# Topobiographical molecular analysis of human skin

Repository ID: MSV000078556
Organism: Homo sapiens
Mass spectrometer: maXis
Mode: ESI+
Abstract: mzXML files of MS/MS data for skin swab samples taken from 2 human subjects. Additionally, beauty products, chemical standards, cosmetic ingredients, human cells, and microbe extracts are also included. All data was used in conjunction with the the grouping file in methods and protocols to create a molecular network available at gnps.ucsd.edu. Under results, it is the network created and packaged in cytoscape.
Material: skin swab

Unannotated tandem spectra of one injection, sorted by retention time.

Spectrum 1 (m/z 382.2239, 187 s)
105.072 / 0.02, 109.102 / 0.02, 143.094 / 0.02, 176.101 / 0.02,
233.194 / 0.05, 251.197 / 0.04, 269.218 / 0.03, 270.139 / 0.03,
306.205 / 0.03, 308.225 / 0.03, 309.205 / 0.02, 309.230 / 0.03,
326.231 / 0.11, 327.233 / 0.04, 362.200 / 0.03, 364.215 / 0.03,
380.206 / 0.25, 382.220 / 1.00

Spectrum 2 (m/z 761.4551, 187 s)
238.112 / 0.08, 242.105 / 0.11, 276.164 / 0.09, 286.098 / 0.14,
336.184 / 0.24, 338.199 / 0.14, 339.203 / 0.08, 340.180 / 0.10,
354.195 / 0.36, 356.207 / 0.11, 382.197 / 0.13, 384.230 / 0.21,
398.193 / 0.53, 400.202 / 1.00, 401.200 / 0.20, 404.199 / 0.14,
759.436 / 0.12, 761.449 / 0.58

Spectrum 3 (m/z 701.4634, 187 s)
252.153 / 0.04, 253.218 / 0.04, 324.221 / 0.04, 326.234 / 0.08,
327.246 / 0.07, 338.196 / 0.38, 339.196 / 0.16, 340.211 / 0.05,
341.198 / 0.05, 344.248 / 0.07, 362.252 / 0.11, 363.252 / 0.04,
364.249 / 0.04, 382.218 / 0.22, 383.226 / 0.06, 384.235 / 1.00,
385.241 / 0.14, 386.243 / 0.06

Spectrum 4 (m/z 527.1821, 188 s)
93.074 / 0.06, 111.007 / 0.05, 125.061 / 0.11, 140.049 / 0.15,
153.055 / 0.21, 155.079 / 0.06, 181.049 / 1.00, 182.054 / 0.17,
183.054 / 0.07, 185.081 / 0.21, 199.060 / 0.20, 283.082 / 0.06,
301.801 / 0.05, 325.091 / 0.08, 326.085 / 0.09, 326.251 / 0.05,
343.104 / 0.24, 520.019 / 0.05

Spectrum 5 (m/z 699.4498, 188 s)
121.107 / 0.04, 267.190 / 0.04, 306.209 / 0.06, 324.216 / 0.09,
326.229 / 0.11, 338.191 / 0.42, 339.190 / 0.10, 340.211 / 0.08,
342.222 / 0.05, 362.253 / 0.14, 363.255 / 0.05, 382.219 / 1.00,
383.222 / 0.17, 384.234 / 0.52, 385.241 / 0.17, 409.212 / 0.05,
490.936 / 0.04, 505.943 / 0.04

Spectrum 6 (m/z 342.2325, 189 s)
135.116 / 0.20, 141.094 / 0.29, 163.074 / 0.21, 189.115 / 0.37,
207.174 / 0.35, 233.188 / 0.21, 249.185 / 0.55, 250.186 / 0.27,
251.199 / 0.37, 267.194 / 0.50, 280.225 / 0.23, 306.204 / 0.23,
308.223 / 0.22, 324.215 / 0.40, 325.217 / 0.21, 326.230 / 0.59,
340.210 / 1.00, 342.228 / 0.22

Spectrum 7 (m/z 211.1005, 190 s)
95.053 / 0.06, 105.035 / 0.48, 106.036 / 0.07, 107.092 / 0.05,
111.079 / 0.05, 119.084 / 0.04, 149.060 / 1.00, 149.094 / 0.04,
150.064 / 0.25, 151.062 / 0.05, 152.974 / 0.05, 163.114 / 0.05,
165.092 / 0.05, 171.079 / 0.05, 178.103 / 0.05, 192.097 / 0.04,
195.104 / 0.05, 211.097 / 0.05

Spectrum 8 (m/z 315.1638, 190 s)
95.086 / 0.09, 105.070 / 0.11, 107.049 / 0.30, 133.064 / 0.22,
149.059 / 0.12, 168.100 / 0.10, 186.113 / 0.11, 189.163 / 0.36,
203.142 / 0.13, 207.174 / 0.52, 221.153 / 0.18, 223.168 / 0.21,
239.161 / 0.12, 268.187 / 0.13, 280.188 / 0.12, 282.206 / 1.00,
298.201 / 0.31, 300.216 / 0.23

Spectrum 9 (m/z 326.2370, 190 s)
95.085 / 0.09, 109.102 / 0.16, 123.116 / 0.07, 131.085 / 0.07,
137.097 / 0.06, 163.112 / 0.06, 215.179 / 0.15, 216.186 / 0.05,
233.190 / 0.36, 234.189 / 0.06, 251.200 / 1.00, 252.204 / 0.19,
269.210 / 0.09, 280.227 / 0.25, 281.232 / 0.05, 285.279 / 0.12,
308.221 / 0.21, 326.232 / 0.46

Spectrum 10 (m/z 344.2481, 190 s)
137.061 / 0.13, 171.106 / 0.19, 215.179 / 0.21, 233.191 / 0.38,
249.183 / 0.20, 250.189 / 0.21, 251.200 / 0.83, 252.199 / 0.18,
268.190 / 0.14, 269.208 / 0.15, 280.226 / 0.31, 306.201 / 0.14,
308.222 / 0.31, 309.227 / 0.16, 310.201 / 0.13, 324.218 / 0.17,
326.232 / 1.00, 327.236 / 0.15

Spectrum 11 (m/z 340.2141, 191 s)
93.070 / 0.10, 163.078 / 0.08, 171.102 / 0.08, 189.116 / 0.08,
213.169 / 0.13, 228.120 / 0.09, 229.156 / 0.08, 247.168 / 0.21,
249.183 / 0.15, 265.178 / 0.16, 267.200 / 0.10, 268.197 / 0.08,
280.186 / 0.08, 294.214 / 0.07, 304.187 / 0.08, 322.202 / 0.09,
324.219 / 0.21, 338.194 / 1.00

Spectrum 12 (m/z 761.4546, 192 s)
252.126 / 0.15, 260.122 / 0.09, 264.127 / 0.11, 270.136 / 0.16,
274.133 / 0.11, 282.138 / 0.14, 300.144 / 0.12, 336.184 / 0.15,
338.200 / 0.14, 354.197 / 0.14, 356.206 / 0.17, 362.250 / 0.08,
384.241 / 0.11, 398.203 / 0.12, 400.202 / 1.00, 401.205 / 0.25,
402.208 / 0.10, 761.445 / 0.63

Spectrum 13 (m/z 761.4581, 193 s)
224.097 / 0.05, 238.114 / 0.06, 242.104 / 0.05, 260.117 / 0.10,
274.135 / 0.05, 282.137 / 0.07, 288.148 / 0.08, 300.148 / 0.06,
320.187 / 0.11, 338.200 / 0.15, 354.190 / 0.10, 355.191 / 0.05,
356.211 / 0.11, 384.236 / 0.11, 400.203 / 1.00, 401.206 / 0.18,
402.210 / 0.06, 761.448 / 0.74

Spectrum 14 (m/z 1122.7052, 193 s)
252.127 / 0.02, 280.161 / 0.03, 356.213 / 0.07, 362.189 / 0.04,
374.218 / 0.02, 382.187 / 0.02, 398.188 / 0.02, 400.201 / 1.00,
401.205 / 0.21, 402.208 / 0.07, 404.184 / 0.03, 418.213 / 0.03,
759.427 / 0.04, 761.447 / 0.54, 762.449 / 0.21, 763.451 / 0.09,
764.446 / 0.02, 765.441 / 0.04

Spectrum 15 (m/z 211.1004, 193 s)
95.091 / 0.04, 103.059 / 0.03, 105.033 / 0.58, 105.971 / 0.03,
106.036 / 0.05, 123.043 / 0.03, 125.096 / 0.03, 149.060 / 1.00,
150.066 / 0.15, 157.006 / 0.03, 195.170 / 0.03, 201.105 / 0.03

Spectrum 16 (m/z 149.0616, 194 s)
88.975 / 0.07, 105.034 / 0.46, 105.959 / 0.08, 106.038 / 0.11,
121.104 / 0.07, 123.082 / 0.07, 147.047 / 0.08, 147.118 / 0.06,
149.060 / 1.00

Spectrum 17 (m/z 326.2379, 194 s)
95.084 / 0.14, 109.101 / 0.25, 123.117 / 0.11, 135.116 / 0.14,
147.117 / 0.13, 169.160 / 0.11, 191.176 / 0.13, 215.177 / 0.18,
224.126 / 0.12, 233.188 / 0.49, 247.240 / 0.11, 249.183 / 0.14,
251.201 / 1.00, 252.202 / 0.24, 280.227 / 0.12, 285.280 / 0.25,
308.221 / 0.22, 324.187 / 0.11

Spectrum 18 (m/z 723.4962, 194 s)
107.086 / 0.03, 121.098 / 0.04, 135.116 / 0.06, 215.177 / 0.04,
233.188 / 0.04, 251.200 / 0.07, 308.219 / 0.03, 324.218 / 0.04,
326.233 / 0.27, 327.234 / 0.06, 344.243 / 0.21, 345.240 / 0.06,
360.237 / 0.08, 362.253 / 1.00, 363.256 / 0.16, 364.254 / 0.07,
384.232 / 0.09, 406.212 / 0.03

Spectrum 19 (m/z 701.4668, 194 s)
309.206 / 0.07, 320.183 / 0.05, 327.216 / 0.04, 336.177 / 0.08,
337.192 / 0.05, 338.193 / 0.33, 339.197 / 0.10, 340.209 / 0.14,
342.222 / 0.04, 350.190 / 0.03, 362.256 / 0.04, 380.202 / 0.04,
382.221 / 0.28, 383.220 / 0.10, 384.235 / 1.00, 385.239 / 0.29,
386.205 / 0.04, 386.242 / 0.04

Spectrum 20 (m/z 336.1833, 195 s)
99.046 / 0.04, 121.104 / 0.04, 142.050 / 0.04, 179.185 / 0.04,
221.071 / 0.06, 225.104 / 0.04, 261.139 / 0.06, 263.072 / 0.04,
263.164 / 0.07, 281.063 / 0.04, 281.170 / 0.06, 282.203 / 0.05,
298.201 / 0.05, 300.212 / 0.05, 318.182 / 0.06, 320.182 / 0.09,
334.202 / 0.05, 336.179 / 1.00

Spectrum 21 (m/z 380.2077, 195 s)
124.115 / 0.03, 135.078 / 0.03, 135.118 / 0.03, 142.014 / 0.04,
171.100 / 0.03, 171.118 / 0.04, 185.120 / 0.03, 271.173 / 0.04,
293.143 / 0.04, 300.218 / 0.04, 306.207 / 0.03, 308.206 / 0.03,
320.160 / 0.04, 326.239 / 0.06, 344.184 / 0.04, 347.222 / 0.04,
361.168 / 0.03, 380.203 / 1.00

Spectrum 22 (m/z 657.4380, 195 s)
161.080 / 0.05, 181.050 / 0.08, 223.171 / 0.05, 298.198 / 0.13,
336.191 / 0.06, 337.181 / 0.07, 338.194 / 1.00, 339.195 / 0.32,
340.208 / 0.83, 341.211 / 0.26, 342.211 / 0.06, 343.100 / 0.07,
382.213 / 0.06, 384.237 / 0.10, 398.180 / 0.06, 401.216 / 0.07,
590.321 / 0.05, 655.130 / 0.05

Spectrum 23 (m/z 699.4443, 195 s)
147.115 / 0.04, 263.162 / 0.05, 306.201 / 0.04, 307.187 / 0.09,
324.217 / 0.05, 336.177 / 0.07, 338.193 / 0.20, 339.195 / 0.07,
340.209 / 0.08, 341.209 / 0.07, 362.174 / 0.04, 362.253 / 0.05,
380.204 / 0.18, 381.209 / 0.12, 382.220 / 1.00, 383.224 / 0.21,
384.236 / 0.75, 385.240 / 0.13

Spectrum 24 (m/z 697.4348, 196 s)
263.160 / 0.05, 280.197 / 0.03, 307.188 / 0.07, 308.189 / 0.04,
309.207 / 0.05, 336.179 / 0.13, 337.175 / 0.04, 338.193 / 0.50,
339.194 / 0.10, 340.210 / 0.04, 360.237 / 0.03, 362.255 / 0.05,
380.207 / 0.24, 381.205 / 0.12, 382.220 / 1.00, 383.223 / 0.22,
384.236 / 0.50, 385.241 / 0.08

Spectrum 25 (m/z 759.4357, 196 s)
232.088 / 0.21, 260.122 / 0.15, 266.102 / 0.22, 268.125 / 0.20,
284.115 / 0.16, 290.128 / 0.22, 338.198 / 0.30, 352.179 / 0.15,
370.194 / 0.16, 372.205 / 0.19, 384.228 / 0.16, 398.186 / 0.92,
399.184 / 0.42, 400.201 / 1.00, 401.202 / 0.30, 402.193 / 0.26,
757.427 / 0.21, 759.429 / 0.46

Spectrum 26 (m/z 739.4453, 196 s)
107.086 / 0.04, 247.168 / 0.04, 305.168 / 0.05, 307.187 / 0.07,
326.232 / 0.05, 342.228 / 0.05, 343.221 / 0.03, 344.242 / 0.04,
360.238 / 0.12, 361.235 / 0.04, 362.251 / 0.10, 380.205 / 0.61,
381.209 / 0.09, 382.219 / 1.00, 383.221 / 0.19, 384.235 / 0.27,
385.236 / 0.06, 603.709 / 0.03

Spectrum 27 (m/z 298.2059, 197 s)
105.069 / 0.10, 107.087 / 0.08, 109.100 / 0.14, 121.101 / 0.14,
125.097 / 0.11, 133.101 / 0.14, 147.116 / 0.25, 177.164 / 0.10,
187.148 / 0.27, 189.162 / 0.09, 205.158 / 0.39, 207.169 / 0.11,
223.170 / 1.00, 224.172 / 0.24, 241.181 / 0.13, 252.196 / 0.29,
257.249 / 0.28, 280.189 / 0.14

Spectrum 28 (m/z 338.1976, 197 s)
137.029 / 0.03, 149.138 / 0.03, 169.122 / 0.03, 175.149 / 0.03,
187.144 / 0.03, 191.139 / 0.03, 193.045 / 0.03, 205.157 / 0.04,
220.176 / 0.03, 221.076 / 0.05, 221.106 / 0.03, 229.155 / 0.06,
247.170 / 0.14, 266.185 / 0.04, 320.173 / 0.03, 322.198 / 0.07,
336.179 / 0.26, 338.193 / 1.00

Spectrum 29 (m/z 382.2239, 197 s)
153.026 / 0.02, 182.073 / 0.02, 195.106 / 0.02, 221.158 / 0.03,
231.133 / 0.02, 241.073 / 0.02, 242.105 / 0.02, 266.164 / 0.02,
269.127 / 0.02, 280.094 / 0.02, 285.094 / 0.02, 310.077 / 0.02,
318.191 / 0.02, 321.249 / 0.02, 325.239 / 0.02, 326.228 / 0.02,
380.204 / 0.32, 382.220 / 1.00

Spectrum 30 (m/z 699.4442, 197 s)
242.108 / 0.07, 272.110 / 0.07, 307.187 / 0.06, 309.201 / 0.07,
320.186 / 0.07, 325.204 / 0.08, 336.177 / 0.35, 337.174 / 0.07,
338.194 / 0.48, 339.195 / 0.09, 341.193 / 0.06, 350.195 / 0.06,
380.200 / 0.10, 381.207 / 0.07, 382.220 / 0.66, 383.222 / 0.10,
384.236 / 1.00, 385.240 / 0.16

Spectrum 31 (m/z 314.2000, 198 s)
113.061 / 0.08, 149.060 / 0.11, 175.149 / 0.14, 179.138 / 0.07,
193.160 / 0.08, 201.159 / 0.08, 221.153 / 0.62, 222.154 / 0.16,
223.165 / 0.12, 239.164 / 1.00, 240.167 / 0.24, 250.179 / 0.17,
254.174 / 0.13, 258.184 / 0.08, 268.193 / 0.07, 278.176 / 0.09,
280.193 / 0.09, 296.185 / 0.36

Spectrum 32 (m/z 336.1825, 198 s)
101.064 / 0.04, 111.001 / 0.04, 127.049 / 0.04, 145.101 / 0.04,
159.033 / 0.04, 199.094 / 0.04, 221.077 / 0.04, 225.119 / 0.04,
235.085 / 0.04, 239.169 / 0.04, 243.192 / 0.04, 261.096 / 0.05,
289.685 / 0.04, 299.184 / 0.04, 322.202 / 0.04, 325.669 / 0.05,
334.169 / 0.05, 336.179 / 1.00

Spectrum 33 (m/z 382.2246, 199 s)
109.101 / 0.03, 118.010 / 0.03, 183.127 / 0.03, 215.172 / 0.03,
217.075 / 0.03, 221.148 / 0.03, 236.141 / 0.03, 240.120 / 0.03,
242.112 / 0.04, 267.151 / 0.03, 270.149 / 0.03, 281.103 / 0.03,
308.233 / 0.04, 327.236 / 0.04, 337.306 / 0.03, 345.180 / 0.03,
380.202 / 0.21, 382.221 / 1.00

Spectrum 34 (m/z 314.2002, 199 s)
109.101 / 0.17, 149.060 / 0.22, 175.148 / 0.15, 193.158 / 0.16,
203.143 / 0.24, 211.073 / 0.17, 219.176 / 0.14, 221.155 / 0.45,
222.157 / 0.16, 223.167 / 0.22, 239.164 / 1.00, 240.165 / 0.32,
268.191 / 0.14, 271.264 / 0.15, 279.138 / 0.43, 280.140 / 0.21,
296.186 / 0.62, 297.187 / 0.32

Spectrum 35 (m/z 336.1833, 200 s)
92.902 / 0.78, 95.086 / 0.57, 109.062 / 0.57, 133.066 / 0.57,
139.077 / 0.62, 148.113 / 0.68, 155.104 / 0.65, 184.137 / 0.89,
189.088 / 0.57, 192.151 / 0.73, 205.145 / 0.57, 207.044 / 0.81,
255.068 / 0.70, 262.186 / 1.00, 279.156 / 0.59, 294.165 / 0.81,
300.156 / 0.59, 322.195 / 0.84

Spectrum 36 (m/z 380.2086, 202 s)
95.060 / 0.02, 149.096 / 0.02, 155.069 / 0.02, 171.100 / 0.02,
233.187 / 0.03, 251.208 / 0.03, 268.192 / 0.03, 279.080 / 0.02,
287.166 / 0.02, 325.236 / 0.05, 342.222 / 0.03, 343.242 / 0.04,
361.260 / 0.03, 362.191 / 0.08, 363.194 / 0.04, 364.207 / 0.08,
365.210 / 0.04, 380.204 / 1.00

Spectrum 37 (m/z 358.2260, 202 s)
105.034 / 0.17, 135.081 / 0.20, 163.075 / 0.22, 198.117 / 0.19,
226.105 / 0.18, 228.120 / 0.25, 229.156 / 0.20, 247.164 / 0.24,
248.171 / 0.20, 249.185 / 0.24, 260.147 / 0.22, 265.181 / 0.47,
304.188 / 0.20, 322.204 / 1.00, 323.203 / 0.20, 324.214 / 0.36,
340.210 / 0.23, 342.228 / 0.34

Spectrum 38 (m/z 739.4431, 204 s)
145.084 / 0.03, 223.130 / 0.03, 225.133 / 0.03, 234.140 / 0.03,
305.174 / 0.09, 342.237 / 0.04, 346.163 / 0.03, 358.418 / 0.03,
362.193 / 0.03, 364.212 / 0.09, 365.212 / 0.03, 380.204 / 1.00,
381.208 / 0.27, 382.220 / 0.67, 383.224 / 0.15, 398.198 / 0.03,
581.380 / 0.03, 642.967 / 0.03

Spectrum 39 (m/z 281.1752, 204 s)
107.047 / 0.19, 119.086 / 0.08, 124.985 / 0.08, 133.066 / 0.15,
163.112 / 0.09, 179.105 / 0.10, 181.086 / 0.08, 187.110 / 0.15,
194.085 / 0.08, 217.154 / 0.09, 223.093 / 0.65, 223.127 / 0.15,
232.092 / 0.09, 238.147 / 0.09, 263.155 / 0.15, 265.178 / 0.13,
279.157 / 0.23, 281.172 / 1.00

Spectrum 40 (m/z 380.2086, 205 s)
96.044 / 0.02, 131.065 / 0.02, 159.070 / 0.02, 194.099 / 0.02,
195.134 / 0.02, 217.078 / 0.02, 224.093 / 0.03, 249.178 / 0.04,
287.092 / 0.03, 325.216 / 0.03, 328.117 / 0.02, 335.213 / 0.02,
343.225 / 0.02, 345.189 / 0.02, 362.196 / 0.10, 363.186 / 0.02,
364.207 / 0.07, 380.204 / 1.00

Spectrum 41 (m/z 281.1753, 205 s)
121.102 / 0.08, 128.062 / 0.08, 149.101 / 0.08, 173.051 / 0.09,
181.050 / 0.08, 189.124 / 0.08, 195.045 / 0.10, 207.169 / 0.09,
223.094 / 0.35, 239.123 / 0.08, 245.122 / 0.09, 259.089 / 0.10,
263.164 / 0.12, 264.192 / 0.08, 273.135 / 0.10, 279.158 / 0.54,
279.237 / 0.08, 281.171 / 1.00

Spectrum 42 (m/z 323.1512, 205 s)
95.084 / 0.54, 123.081 / 0.46, 147.113 / 0.38, 198.117 / 0.35,
204.861 / 0.40, 210.154 / 0.35, 231.175 / 0.44, 233.193 / 0.35,
240.179 / 0.40, 242.133 / 0.47, 244.170 / 0.35, 249.184 / 0.77,
251.197 / 0.47, 267.198 / 0.54, 278.209 / 0.72, 285.282 / 1.00,
307.187 / 0.37, 321.164 / 0.43

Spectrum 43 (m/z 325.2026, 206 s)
109.100 / 0.04, 121.099 / 0.04, 126.101 / 0.04, 139.111 / 0.03,
151.076 / 0.03, 151.108 / 0.03, 196.128 / 0.05, 249.184 / 0.07,
250.189 / 0.04, 251.199 / 0.09, 278.213 / 0.05, 285.278 / 0.12,
304.297 / 0.04, 306.210 / 0.03, 308.180 / 0.04, 323.150 / 0.09,
323.181 / 0.15, 325.198 / 1.00

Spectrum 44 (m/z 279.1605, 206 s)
99.080 / 0.04, 107.047 / 0.04, 109.028 / 0.05, 109.095 / 0.04,
113.095 / 0.05, 115.078 / 0.05, 125.094 / 0.04, 163.110 / 0.05,
180.099 / 0.05, 185.136 / 0.05, 198.083 / 0.05, 207.035 / 0.04,
221.161 / 0.06, 233.111 / 0.05, 242.164 / 0.05, 254.952 / 0.05,
277.142 / 0.11, 279.157 / 1.00

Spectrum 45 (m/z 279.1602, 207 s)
92.062 / 0.03, 105.069 / 0.03, 121.097 / 0.03, 129.020 / 0.03,
135.120 / 0.03, 149.092 / 0.03, 162.074 / 0.03, 181.047 / 0.03,
185.096 / 0.04, 190.120 / 0.03, 203.030 / 0.03, 205.115 / 0.03,
223.103 / 0.04, 261.147 / 0.08, 263.122 / 0.05, 265.176 / 0.04,
277.138 / 0.04, 279.157 / 1.00

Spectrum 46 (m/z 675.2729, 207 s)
123.046 / 0.08, 137.060 / 0.08, 147.119 / 0.09, 151.039 / 1.00,
151.074 / 0.09, 152.041 / 0.08, 163.075 / 0.07, 169.046 / 0.13,
181.047 / 0.16, 295.078 / 0.15, 300.210 / 0.08, 313.092 / 0.31,
314.098 / 0.12, 327.161 / 0.10, 328.164 / 0.08, 343.110 / 0.08,
345.171 / 0.09, 384.238 / 0.08

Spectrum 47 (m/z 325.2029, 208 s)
107.082 / 0.16, 109.102 / 0.15, 121.102 / 0.33, 127.110 / 0.12,
157.104 / 0.11, 231.175 / 0.18, 234.197 / 0.11, 249.187 / 0.39,
251.198 / 0.55, 252.205 / 0.12, 269.207 / 0.13, 278.216 / 0.12,
284.118 / 0.14, 285.277 / 0.36, 286.281 / 0.20, 303.283 / 0.16,
308.220 / 0.12, 323.182 / 1.00

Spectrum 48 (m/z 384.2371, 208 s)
123.045 / 0.03, 130.016 / 0.03, 131.054 / 0.04, 167.108 / 0.03,
183.065 / 0.03, 304.068 / 0.04, 307.203 / 0.06, 309.221 / 0.04,
324.268 / 0.04, 326.236 / 0.03, 332.212 / 0.04, 348.219 / 0.03,
354.821 / 0.04, 364.213 / 0.08, 366.190 / 0.03, 368.238 / 0.05,
382.221 / 0.52, 384.235 / 1.00

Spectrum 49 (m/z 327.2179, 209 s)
91.052 / 0.06, 95.085 / 0.04, 121.103 / 0.05, 125.095 / 0.03,
159.117 / 0.03, 214.143 / 0.03, 215.180 / 0.05, 224.129 / 0.03,
233.191 / 0.11, 234.195 / 0.03, 237.186 / 0.03, 251.201 / 0.12,
285.279 / 0.15, 286.283 / 0.03, 293.209 / 0.04, 308.215 / 0.05,
325.196 / 0.29, 327.214 / 1.00

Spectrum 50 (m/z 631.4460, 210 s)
93.995 / 0.07, 121.086 / 0.07, 165.092 / 0.07, 233.129 / 0.09,
243.139 / 0.07, 265.150 / 0.07, 325.198 / 1.00, 326.197 / 0.12,
327.216 / 0.79, 328.216 / 0.10, 354.196 / 0.07, 385.128 / 0.07,
415.137 / 0.09, 426.113 / 0.07, 439.214 / 0.07, 513.380 / 0.07,
600.240 / 0.07, 611.348 / 0.07

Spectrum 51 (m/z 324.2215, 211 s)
105.072 / 0.27, 107.085 / 0.24, 109.103 / 0.21, 111.080 / 0.21,
131.083 / 0.26, 135.116 / 0.28, 151.113 / 0.21, 159.117 / 0.21,
161.132 / 0.20, 173.131 / 0.23, 205.194 / 0.26, 215.179 / 0.51,
233.191 / 0.55, 249.188 / 0.34, 251.198 / 1.00, 285.284 / 0.29,
306.204 / 0.22, 308.222 / 0.57

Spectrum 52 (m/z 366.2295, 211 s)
105.071 / 0.20, 120.084 / 0.19, 140.075 / 0.19, 149.097 / 0.20,
165.128 / 0.19, 183.016 / 0.21, 212.124 / 0.21, 223.225 / 0.20,
226.143 / 0.19, 234.195 / 0.19, 244.139 / 0.19, 253.209 / 0.24,
261.147 / 0.21, 270.204 / 0.19, 309.220 / 0.24, 328.240 / 0.92,
348.218 / 0.36, 364.211 / 1.00

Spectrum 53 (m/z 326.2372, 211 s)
95.085 / 0.17, 133.100 / 0.24, 135.117 / 0.35, 149.131 / 0.17,
151.113 / 0.21, 159.113 / 0.24, 161.135 / 0.19, 173.129 / 0.18,
215.179 / 0.65, 233.191 / 1.00, 249.185 / 0.56, 250.189 / 0.23,
251.199 / 0.72, 252.204 / 0.21, 285.279 / 0.53, 286.282 / 0.18,
308.221 / 0.46, 309.225 / 0.21

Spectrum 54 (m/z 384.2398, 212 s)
91.050 / 0.02, 122.068 / 0.02, 123.037 / 0.03, 150.133 / 0.02,
194.118 / 0.02, 226.096 / 0.02, 249.197 / 0.02, 264.176 / 0.02,
275.203 / 0.02, 292.187 / 0.02, 307.150 / 0.02, 331.225 / 0.02,
360.155 / 0.02, 364.212 / 0.04, 365.253 / 0.02, 381.206 / 0.02,
382.217 / 0.32, 384.234 / 1.00

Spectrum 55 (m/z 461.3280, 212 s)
107.047 / 0.25, 118.084 / 0.20, 131.047 / 0.12, 175.104 / 0.13,
176.110 / 0.12, 189.123 / 0.18, 307.171 / 0.12, 308.222 / 1.00,
309.228 / 0.23, 326.235 / 0.40, 327.233 / 0.15, 349.181 / 0.24,
373.179 / 0.19, 400.198 / 0.11, 407.294 / 0.18, 425.297 / 0.29,
444.319 / 0.16, 461.328 / 0.12

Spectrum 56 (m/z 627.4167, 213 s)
181.061 / 0.06, 209.127 / 0.04, 212.150 / 0.04, 221.124 / 0.05,
270.106 / 0.05, 277.108 / 0.04, 283.168 / 0.06, 285.206 / 0.04,
323.183 / 0.24, 324.186 / 0.04, 325.199 / 1.00, 326.201 / 0.27,
327.168 / 0.04, 355.728 / 0.05, 370.112 / 0.05, 415.178 / 0.05,
509.289 / 0.04, 523.284 / 0.06

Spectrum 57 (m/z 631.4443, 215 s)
143.106 / 0.02, 167.071 / 0.02, 183.119 / 0.03, 185.078 / 0.02,
214.118 / 0.02, 227.167 / 0.02, 229.251 / 0.02, 273.141 / 0.02,
275.161 / 0.02, 323.181 / 0.06, 324.186 / 0.04, 325.199 / 0.33,
326.202 / 0.08, 327.214 / 1.00, 328.217 / 0.25, 329.217 / 0.04,
420.155 / 0.02, 626.071 / 0.03

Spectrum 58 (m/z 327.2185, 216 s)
111.085 / 0.01, 133.102 / 0.02, 183.104 / 0.01, 215.185 / 0.01,
233.191 / 0.02, 248.172 / 0.01, 251.198 / 0.02, 252.172 / 0.01,
267.272 / 0.02, 273.180 / 0.01, 280.234 / 0.01, 285.281 / 0.04,
286.281 / 0.02, 298.206 / 0.01, 307.210 / 0.02, 308.222 / 0.02,
325.198 / 0.21, 327.215 / 1.00

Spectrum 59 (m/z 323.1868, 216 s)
105.071 / 0.04, 137.136 / 0.08, 167.142 / 0.05, 209.120 / 0.04,
217.125 / 0.04, 231.171 / 0.10, 233.189 / 0.16, 249.145 / 0.05,
249.184 / 0.06, 251.196 / 0.19, 252.159 / 0.05, 252.204 / 0.12,
269.206 / 0.06, 285.279 / 0.07, 308.217 / 0.04, 310.189 / 0.04,
321.172 / 0.07, 323.183 / 1.00

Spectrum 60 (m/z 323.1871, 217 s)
109.101 / 0.12, 135.117 / 0.14, 137.096 / 0.10, 147.119 / 0.13,
149.134 / 0.15, 173.133 / 0.11, 213.161 / 0.08, 215.179 / 0.28,
231.176 / 0.19, 233.189 / 0.30, 251.200 / 0.16, 254.172 / 0.15,
285.279 / 0.23, 305.162 / 0.11, 306.209 / 0.12, 308.225 / 0.19,
321.166 / 0.11, 323.183 / 1.00

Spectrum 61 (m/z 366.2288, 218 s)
105.067 / 0.04, 119.084 / 0.04, 127.112 / 0.04, 166.095 / 0.05,
183.103 / 0.05, 233.157 / 0.04, 251.201 / 0.05, 253.209 / 0.04,
265.134 / 0.04, 317.211 / 0.04, 324.114 / 0.04, 327.156 / 0.04,
333.196 / 0.05, 346.197 / 0.08, 348.218 / 0.27, 349.217 / 0.07,
364.206 / 0.14, 366.225 / 1.00

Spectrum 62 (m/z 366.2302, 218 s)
123.081 / 0.03, 128.062 / 0.03, 135.030 / 0.03, 135.113 / 0.03,
166.095 / 0.03, 180.970 / 0.03, 185.120 / 0.03, 202.031 / 0.03,
206.098 / 0.03, 224.049 / 0.03, 251.131 / 0.03, 267.118 / 0.03,
294.206 / 0.03, 312.241 / 0.03, 348.214 / 0.17, 349.213 / 0.04,
364.212 / 0.20, 366.225 / 1.00

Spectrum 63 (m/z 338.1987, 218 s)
111.085 / 0.28, 137.022 / 0.29, 137.098 / 0.28, 143.104 / 0.32,
147.084 / 0.32, 186.090 / 0.29, 263.163 / 0.29, 265.124 / 0.32,
265.174 / 0.29, 266.180 / 0.35, 272.126 / 0.31, 275.195 / 0.29,
276.096 / 0.29, 279.120 / 0.31, 300.235 / 0.31, 303.212 / 0.34,
327.865 / 0.29, 336.178 / 1.00

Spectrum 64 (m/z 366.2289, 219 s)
112.007 / 0.07, 121.104 / 0.07, 123.081 / 0.07, 125.063 / 0.06,
195.105 / 0.08, 197.116 / 0.07, 209.126 / 0.07, 209.198 / 0.07,
225.103 / 0.07, 233.141 / 0.07, 247.258 / 0.08, 284.118 / 0.09,
327.235 / 0.10, 347.173 / 0.07, 348.210 / 0.15, 349.226 / 0.07,
364.211 / 0.29, 366.223 / 1.00

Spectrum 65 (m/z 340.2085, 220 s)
91.056 / 0.07, 109.103 / 0.06, 111.079 / 0.08, 125.094 / 0.06,
134.100 / 0.06, 149.143 / 0.06, 181.054 / 0.07, 203.177 / 0.09,
231.173 / 0.08, 241.166 / 0.07, 249.183 / 0.10, 263.164 / 0.06,
287.159 / 0.06, 305.213 / 0.06, 324.216 / 0.27, 338.111 / 0.11,
338.194 / 0.18, 340.209 / 1.00

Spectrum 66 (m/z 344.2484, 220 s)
91.055 / 0.15, 119.085 / 0.21, 131.083 / 0.16, 149.134 / 0.17,
163.076 / 0.21, 165.127 / 0.45, 205.192 / 0.15, 215.180 / 0.50,
231.175 / 0.15, 233.191 / 0.32, 234.192 / 0.22, 240.161 / 1.00,
249.193 / 0.15, 251.199 / 0.21, 308.224 / 0.46, 309.224 / 0.17,
326.233 / 0.17, 327.233 / 0.15

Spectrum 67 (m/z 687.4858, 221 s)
105.070 / 0.06, 147.117 / 0.14, 215.181 / 0.06, 233.189 / 0.07,
234.117 / 0.08, 240.159 / 0.70, 241.163 / 0.19, 252.124 / 0.06,
308.221 / 0.19, 325.193 / 0.05, 326.233 / 1.00, 327.235 / 0.21,
328.235 / 0.06, 341.160 / 0.06, 344.244 / 0.08, 382.214 / 0.12,
384.237 / 0.09, 388.211 / 0.05

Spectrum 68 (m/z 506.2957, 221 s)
179.047 / 0.14, 228.157 / 0.06, 235.205 / 0.06, 263.165 / 0.05,
310.236 / 0.30, 311.243 / 0.13, 328.246 / 0.11, 329.251 / 0.07,
360.219 / 0.08, 361.218 / 0.06, 471.259 / 0.07, 472.251 / 0.05,
487.312 / 0.06, 488.278 / 0.17, 489.280 / 0.14, 490.267 / 0.06,
491.301 / 0.07, 506.290 / 1.00

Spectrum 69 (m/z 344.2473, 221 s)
105.033 / 0.12, 105.069 / 0.18, 109.065 / 0.13, 119.083 / 0.11,
121.102 / 0.11, 135.113 / 0.16, 147.116 / 0.12, 163.073 / 0.11,
165.127 / 0.23, 215.178 / 0.22, 233.189 / 0.43, 240.158 / 1.00,
241.160 / 0.18, 249.183 / 0.16, 291.192 / 0.12, 308.223 / 0.25,
324.220 / 0.17, 326.231 / 0.19

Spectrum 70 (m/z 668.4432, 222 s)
208.144 / 0.06, 233.136 / 0.06, 261.096 / 0.06, 292.361 / 0.06,
300.139 / 0.09, 322.217 / 0.06, 324.200 / 0.10, 325.200 / 0.32,
326.202 / 0.16, 327.218 / 0.12, 364.206 / 0.23, 365.201 / 0.08,
366.226 / 1.00, 367.228 / 0.20, 368.224 / 0.09, 382.192 / 0.07,
387.215 / 0.06, 477.384 / 0.06

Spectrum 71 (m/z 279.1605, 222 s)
149.021 / 0.66, 155.106 / 0.72, 161.012 / 1.00, 177.126 / 0.66,
188.081 / 0.83, 191.147 / 0.66, 197.063 / 0.76, 205.200 / 0.83,
214.121 / 0.83, 222.062 / 0.79, 224.169 / 0.55, 225.157 / 0.72,
242.185 / 0.62, 253.076 / 0.66, 260.175 / 0.69, 277.142 / 0.62

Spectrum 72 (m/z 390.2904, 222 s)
137.130 / 0.05, 161.134 / 0.06, 228.119 / 0.05, 242.178 / 0.09,
243.211 / 0.10, 261.222 / 0.30, 279.233 / 0.54, 280.234 / 0.13,
297.245 / 0.10, 308.260 / 0.18, 309.258 / 0.08, 336.255 / 0.41,
337.256 / 0.09, 352.243 / 0.08, 354.263 / 1.00, 355.265 / 0.29,
372.274 / 0.12, 388.256 / 0.06

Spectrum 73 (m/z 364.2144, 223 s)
106.051 / 0.31, 113.092 / 0.32, 137.097 / 0.35, 142.045 / 0.39,
149.099 / 0.31, 167.067 / 0.32, 194.118 / 0.31, 205.206 / 0.31,
207.075 / 0.35, 235.213 / 0.41, 250.177 / 0.31, 251.202 / 1.00,
255.171 / 0.32, 269.205 / 0.54, 299.165 / 0.32, 326.233 / 0.46,
346.196 / 0.83, 348.215 / 0.45

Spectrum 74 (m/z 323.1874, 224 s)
107.086 / 0.02, 123.079 / 0.01, 139.074 / 0.01, 145.101 / 0.02,
147.116 / 0.02, 161.132 / 0.03, 163.111 / 0.02, 179.143 / 0.04,
208.170 / 0.02, 213.164 / 0.03, 231.174 / 0.05, 233.190 / 0.02,
249.184 / 0.05, 254.173 / 0.04, 278.210 / 0.06, 285.278 / 0.02,
306.205 / 0.03, 323.183 / 1.00
